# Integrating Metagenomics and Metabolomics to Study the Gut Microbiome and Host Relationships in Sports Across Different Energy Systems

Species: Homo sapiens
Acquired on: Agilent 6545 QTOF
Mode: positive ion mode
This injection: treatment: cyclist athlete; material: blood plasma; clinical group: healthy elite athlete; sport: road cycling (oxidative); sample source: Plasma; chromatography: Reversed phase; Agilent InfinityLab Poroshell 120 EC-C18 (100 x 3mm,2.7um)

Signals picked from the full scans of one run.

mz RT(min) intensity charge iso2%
966.389 8.81 7.8e3 3 -
1071.373 8.81 3.0e3 - -
952.160 8.81 3.0e3 3 -
1087.989 8.81 2.7e3 - -
121.040 8.81 2.4e3 - -
1090.055 8.81 2.1e3 2 -
1090.433 8.81 2.0e3 2 -
1094.550 8.81 1.4e3 - -
966.895 8.81 1.3e3 - -
966.834 8.83 4.8e3 - -
1071.236 8.83 3.8e3 - -
952.268 8.83 3.2e3 - -
1071.496 8.83 3.1e3 - -
952.050 8.83 2.4e3 3 -
1071.736 8.83 2.4e3 - -
200.237 8.83 1.9e3 - -
1070.675 8.83 1.4e3 - -
1078.297 8.83 1.4e3 - -
1077.922 8.83 1.4e3 - -
1071.987 8.83 1.3e3 - -
1090.683 8.83 1.3e3 - -
1094.674 8.83 1.2e3 - -
1070.805 8.85 6.9e3 1 -
440.278 8.85 4.4e3 - -
1090.184 8.85 2.5e3 - -
952.607 8.85 2.4e3 - -
1058.798 8.85 2.4e3 - -
1077.667 8.85 1.5e3 2 -
1077.912 8.85 1.3e3 - -
1071.357 8.86 3.8e3 - -
456.332 8.86 3.2e3 - -
882.062 8.86 1.2e3 - -
432.312 8.88 5.6e3 - -
342.265 8.88 4.8e3 - -
472.304 8.88 4.8e3 - -
207.175 8.88 2.4e3 - -
1058.548 8.88 2.4e3 - -
1072.180 8.88 2.0e3 - -
1070.983 8.88 1.6e3 - -
1058.673 8.90 2.5e3 - -
1058.423 8.90 1.8e3 2 -
109.101 8.90 1.8e3 - -
1058.300 8.91 1.9e3 - -
1082.686 8.91 1.4e3 - -
1083.560 8.91 1.4e3 - -
105.070 8.91 1.3e3 - -
235.005 8.93 3.8e3 - -
270.279 8.93 2.7e3 - -
135.080 8.93 1.2e3 - -
436.318 8.93 1.2e3 - -
209.154 8.95 2.7e3 - -
1082.938 8.95 2.6e3 - -
1082.816 8.95 2.4e3 2 -
250.029 8.95 2.3e3 - -
952.281 8.95 1.5e3 - -
1067.319 8.95 1.4e3 - -
332.316 8.96 3.9e3 - -
1083.062 8.96 2.8e3 - -
1067.058 8.96 2.3e3 - -
1083.185 8.96 2.2e3 - -
288.254 8.98 2.3e3 - -
1066.932 8.98 1.7e3 2 -
1083.428 8.98 1.4e3 - -
222.112 9.00 1.4e3 - -
96.938 9.00 1.2e3 - -
272.259 9.01 2.7e3 - -
119.088 9.03 1.4e3 - -
1066.807 9.03 1.3e3 2 -
75.974 9.03 1.2e3 - -
214.253 9.04 4.8e3 - -
412.306 9.06 2.0e3 - -
965.610 9.06 1.4e3 - -
209.060 9.08 8.5e3 1 -
80.940 9.08 2.0e3 - -
122.054 9.08 1.5e3 - -
593.333 9.11 2.2e3 1 -
415.305 9.11 1.7e3 - -
368.280 9.13 8.1e3 - -
432.312 9.13 3.1e3 - -
258.280 9.13 2.1e3 - -
229.272 9.14 3.6e3 - -
616.177 9.14 2.6e3 1 -
288.159 9.14 2.3e3 - -
356.280 9.16 6.3e3 1 -
102.091 9.16 2.7e3 - -
102.947 9.16 1.4e3 - -
526.266 9.18 5.7e3 1 -
106.086 9.18 5.1e3 - -
286.274 9.18 2.6e3 1 -
268.264 9.18 2.0e3 - -
106.942 9.18 1.4e3 - -
243.006 9.18 1.2e3 - -
287.201 9.19 5.0e3 1 -
224.129 9.21 3.6e3 - -
388.305 9.21 3.1e3 - -
389.269 9.21 2.2e3 - -
205.122 9.21 1.7e3 - -
262.253 9.23 8.2e3 - -
135.044 9.23 8.0e3 1 -
153.055 9.23 8.0e3 - -
251.127 9.23 7.5e3 - -
378.241 9.23 4.5e3 1 -
139.039 9.23 3.8e3 - -
165.055 9.23 1.3e3 - -
364.085 9.23 1.3e3 - -
207.174 9.24 1.3e3 - -
140.068 9.24 1.3e3 - -
360.230 9.24 1.2e3 - -
237.112 9.26 4.4e3 - -
255.123 9.26 4.3e3 - -
311.186 9.26 3.3e3 - -
333.168 9.26 3.1e3 - -
201.054 9.26 2.1e3 - -
72.946 9.28 1.7e3 - -
112.099 9.28 1.3e3 - -
174.992 9.29 1.9e3 - -
116.973 9.29 1.4e3 - -
304.285 9.31 5.8e3 - -
540.367 9.33 4.3e3 1 -
77.039 9.33 1.6e3 - -
128.951 9.33 1.6e3 - -
118.943 9.34 1.3e3 - -
316.249 9.36 4.2e3 - -
116.071 9.36 1.4e3 - -
458.348 9.38 8.1e3 - -
357.278 9.39 2.8e3 - -
1087.994 9.39 1.8e3 - -
1080.069 9.39 1.7e3 2 -
1088.088 9.39 1.7e3 - -
1086.814 9.41 4.1e3 1 62
966.399 9.41 3.9e3 3 -
1026.520 9.41 1.9e3 - -
1090.992 9.41 1.3e3 - -
433.332 9.41 1.3e3 - -
1026.292 9.41 1.3e3 - -
1089.763 9.41 1.3e3 - -
1023.241 9.42 8.5e3 - -
1087.564 9.42 8.4e3 1 22
1023.475 9.42 8.2e3 - -
1086.944 9.42 7.8e3 2 -
1023.535 9.42 7.5e3 1 -
1086.879 9.42 7.4e3 2 -
1087.625 9.42 6.4e3 1 -
1023.593 9.42 6.3e3 - -
1023.122 9.42 6.2e3 - -
1015.586 9.42 5.2e3 - -
1087.690 9.42 5.2e3 1 -
1023.649 9.42 5.1e3 1 -
966.559 9.42 4.4e3 - -
1015.473 9.42 3.8e3 - -
1023.710 9.42 3.7e3 1 -
966.448 9.42 3.7e3 - -
1023.764 9.42 3.3e3 1 -
416.215 9.42 2.8e3 - -
1090.682 9.42 2.6e3 - -
1023.829 9.42 2.6e3 1 -
1082.679 9.42 2.4e3 - -
966.888 9.42 2.4e3 - -
1086.823 9.42 2.4e3 - -
966.835 9.42 2.4e3 - -
1016.241 9.42 2.2e3 - -
1089.498 9.42 2.2e3 1 -
1026.645 9.42 2.2e3 - -
1090.437 9.42 2.2e3 - -
1079.765 9.42 2.1e3 - -
915.692 9.42 2.1e3 - -
966.281 9.42 2.0e3 3 -
702.342 9.42 2.0e3 - -
288.156 9.42 1.8e3 - -
1089.066 9.42 1.6e3 2 -
967.675 9.42 1.6e3 - -
979.728 9.42 1.6e3 - -
1024.882 9.42 1.3e3 - -
1023.180 9.44 7.8e3 - -
1015.765 9.44 7.6e3 - -
1078.937 9.44 7.5e3 2 -
1015.704 9.44 7.4e3 1 -
1015.942 9.44 7.1e3 - -
1016.003 9.44 6.8e3 1 -
1086.935 9.44 6.4e3 1 34
1015.652 9.44 6.0e3 - -
1016.062 9.44 5.8e3 - -
966.503 9.44 5.4e3 - -
1023.064 9.44 4.5e3 - -
1015.531 9.44 4.2e3 - -
1079.625 9.44 4.2e3 1 -
959.392 9.44 3.7e3 - -
1079.689 9.44 3.6e3 1 35
1090.746 9.44 3.2e3 - -
1079.811 9.44 3.1e3 2 -
1090.560 9.44 3.1e3 - -
1070.996 9.44 2.9e3 2 -
1090.625 9.44 2.3e3 - -
1086.754 9.44 2.3e3 - -
1082.367 9.44 2.2e3 - -
1026.404 9.44 2.0e3 - -
1026.469 9.44 2.0e3 - -
1086.681 9.44 1.9e3 - -
1019.053 9.44 1.9e3 - -
1073.178 9.44 1.8e3 - -
969.445 9.44 1.7e3 - -
1082.742 9.44 1.6e3 - -
909.106 9.44 1.6e3 - -
1017.296 9.44 1.5e3 - -
1089.805 9.44 1.3e3 - -
959.168 9.44 1.3e3 3 -
1015.883 9.46 8.0e3 - -
1015.823 9.46 7.7e3 - -
1079.562 9.46 5.6e3 1 -
1071.247 9.46 5.3e3 - -
1018.942 9.46 3.8e3 - -
1016.118 9.46 3.5e3 1 -
1088.436 9.46 3.3e3 - -
959.335 9.46 3.1e3 - -
1016.168 9.46 3.1e3 1 -
1008.174 9.46 2.9e3 - -
966.340 9.46 2.7e3 3 -
1008.290 9.46 2.6e3 - -
959.558 9.46 2.5e3 - -
1072.937 9.46 2.5e3 - -
1080.743 9.46 2.3e3 - -
1008.054 9.46 2.3e3 - -
1070.933 9.46 2.2e3 2 -
1072.747 9.46 1.9e3 - -
915.580 9.46 1.8e3 - -
1008.471 9.46 1.7e3 - -
1082.432 9.46 1.6e3 2 -
1071.677 9.46 1.4e3 1 -
1016.349 9.46 1.4e3 - -
1079.884 9.46 1.4e3 - -
93.984 9.46 1.4e3 - -
1072.564 9.46 1.4e3 2 -
1026.754 9.46 1.3e3 - -
1089.520 9.46 1.3e3 - -
1080.161 9.46 1.2e3 3 -
1071.120 9.47 4.8e3 - -
1071.183 9.47 4.4e3 - -
1071.057 9.47 3.7e3 2 -
1071.367 9.47 3.7e3 - -
1078.809 9.47 2.7e3 - -
1082.495 9.47 2.4e3 2 -
1010.000 9.47 1.8e3 - -
1008.110 9.47 1.7e3 - -
1082.312 9.47 1.7e3 - -
1080.445 9.47 1.5e3 - -
1018.878 9.47 1.5e3 - -
1019.236 9.47 1.4e3 - -
1071.307 9.49 5.3e3 - -
1008.234 9.49 2.5e3 - -
1072.810 9.49 2.4e3 - -
1072.876 9.49 2.3e3 - -
1080.372 9.49 2.1e3 2 -
1018.825 9.49 1.9e3 - -
1082.871 9.49 1.7e3 - -
959.654 9.49 1.7e3 - -
277.253 9.49 1.4e3 - -
959.227 9.51 2.3e3 - -
1008.302 9.51 1.4e3 - -
214.254 9.54 2.2e3 - -
1009.818 9.54 1.5e3 - -
1009.697 9.54 1.2e3 - -
1070.871 9.54 1.2e3 - -
316.285 9.59 3.1e3 - -
1087.511 9.59 1.9e3 - -
1071.545 9.59 1.6e3 - -
122.054 9.59 1.5e3 - -
105.034 9.64 3.0e3 - -
272.259 9.64 2.3e3 - -
270.280 9.66 2.1e3 - -
1086.878 9.66 1.3e3 - -
583.255 9.69 6.4e3 1 -
582.248 9.69 5.9e3 - -
368.281 9.69 1.3e3 - -
89.940 9.71 2.5e3 - -
1071.241 9.71 1.7e3 - -
1087.141 9.74 1.7e3 - -
228.269 9.75 3.0e3 - -
623.341 9.79 1.4e3 - -
394.296 9.80 2.6e3 - -
80.940 9.82 2.1e3 - -
585.273 9.84 2.5e3 - -
235.133 9.85 1.9e3 - -
329.317 9.87 3.8e3 - -
1079.033 9.89 1.7e3 - -
1087.323 9.92 2.0e3 - -
492.308 9.92 1.4e3 - -
393.309 9.94 1.7e3 - -
851.397 9.95 7.6e3 - -
184.073 9.95 7.2e3 - -
104.062 9.95 7.0e3 - -
129.055 9.95 6.9e3 - -
105.070 9.95 5.9e3 - -
295.118 9.95 5.6e3 - -
77.039 9.95 5.3e3 - -
133.065 9.95 5.2e3 - -
147.065 9.95 5.1e3 - -
103.055 9.95 4.8e3 - -
91.055 9.95 4.5e3 - -
117.070 9.95 4.1e3 - -
111.044 9.95 3.8e3 - -
446.254 9.95 3.3e3 - -
460.270 9.95 2.4e3 - -
490.291 9.95 1.9e3 - -
67.998 9.95 1.4e3 - -
263.128 9.97 3.7e3 - -
397.202 9.97 3.5e3 1 -
69.034 9.97 1.5e3 - -
133.101 9.97 1.5e3 - -
217.123 9.97 1.4e3 - -
1086.933 9.99 1.4e3 - -
214.254 9.99 1.3e3 - -
121.101 9.99 1.3e3 - -
177.128 10.00 7.7e3 1 -
149.060 10.00 4.7e3 - -
251.144 10.00 3.5e3 - -
273.110 10.00 2.9e3 - -
195.066 10.00 1.9e3 - -
1087.310 10.04 1.5e3 - -
167.071 10.05 3.8e3 - -
121.029 10.05 3.3e3 - -
243.138 10.05 3.0e3 - -
227.201 10.05 2.4e3 - -
95.049 10.05 1.8e3 - -
106.086 10.07 8.3e3 - -
310.236 10.07 4.2e3 - -
201.127 10.07 1.7e3 - -
1015.699 10.07 1.5e3 - -
362.246 10.08 2.5e3 - -
272.296 10.08 1.6e3 1 -
344.280 10.10 4.4e3 - -
247.243 10.10 1.3e3 - -
1087.065 10.13 1.4e3 - -
112.100 10.13 1.2e3 - -
158.191 10.15 1.6e3 - -
370.295 10.17 4.0e3 - -
1023.480 10.17 1.4e3 - -
518.325 10.18 8.0e3 1 -
396.311 10.18 3.2e3 - -
106.942 10.18 1.5e3 - -
300.327 10.18 1.4e3 - -
583.256 10.20 2.1e3 - -
544.340 10.20 1.8e3 - -
415.212 10.22 4.5e3 1 -
510.277 10.22 3.9e3 - -
119.086 10.22 3.9e3 - -
567.226 10.22 3.4e3 - -
606.258 10.22 3.3e3 1 -
101.060 10.22 2.8e3 - -
568.231 10.22 2.6e3 - -
578.266 10.22 2.1e3 - -
625.185 10.22 1.7e3 - -
635.211 10.22 1.3e3 - -
437.193 10.23 3.2e3 1 -
228.269 10.23 1.8e3 - -
429.301 10.23 1.4e3 - -
805.556 10.23 1.2e3 - -
360.347 10.27 2.7e3 - -
317.358 10.28 5.5e3 - -
272.295 10.28 5.0e3 - -
244.228 10.28 3.6e3 - -
372.313 10.28 2.0e3 - -
357.279 10.30 2.3e3 - -
512.334 10.33 4.1e3 - -
282.280 10.33 2.5e3 - -
1087.069 10.33 1.4e3 - -
97.008 10.37 1.2e3 - -
500.278 10.40 4.6e3 - -
540.306 10.40 2.4e3 - -
382.273 10.40 2.1e3 - -
1087.004 10.40 1.6e3 - -
482.325 10.43 2.2e3 - -
242.285 10.43 1.6e3 - -
374.326 10.43 1.5e3 - -
1087.438 10.43 1.3e3 - -
564.306 10.45 4.1e3 1 -
384.312 10.45 1.9e3 - -
584.292 10.45 1.4e3 - -
106.086 10.46 2.0e3 - -
314.306 10.46 1.9e3 - -
298.311 10.48 5.2e3 - -
360.328 10.48 2.0e3 - -
105.044 10.48 1.8e3 - -
416.337 10.48 1.5e3 - -
255.138 10.50 3.1e3 - -
77.039 10.50 2.9e3 - -
415.212 10.50 2.1e3 1 -
300.289 10.51 2.8e3 - -
235.206 10.51 2.1e3 - -
506.325 10.51 1.3e3 - -
258.280 10.53 7.8e3 1 -
540.306 10.53 2.7e3 - -
509.335 10.53 2.7e3 - -
229.086 10.53 2.4e3 - -
357.280 10.55 7.8e3 1 -
360.348 10.55 5.8e3 1 -
272.296 10.55 5.1e3 - -
454.332 10.55 2.0e3 - -
151.039 10.55 1.6e3 - -
305.118 10.56 7.0e3 1 -
452.278 10.56 2.9e3 - -
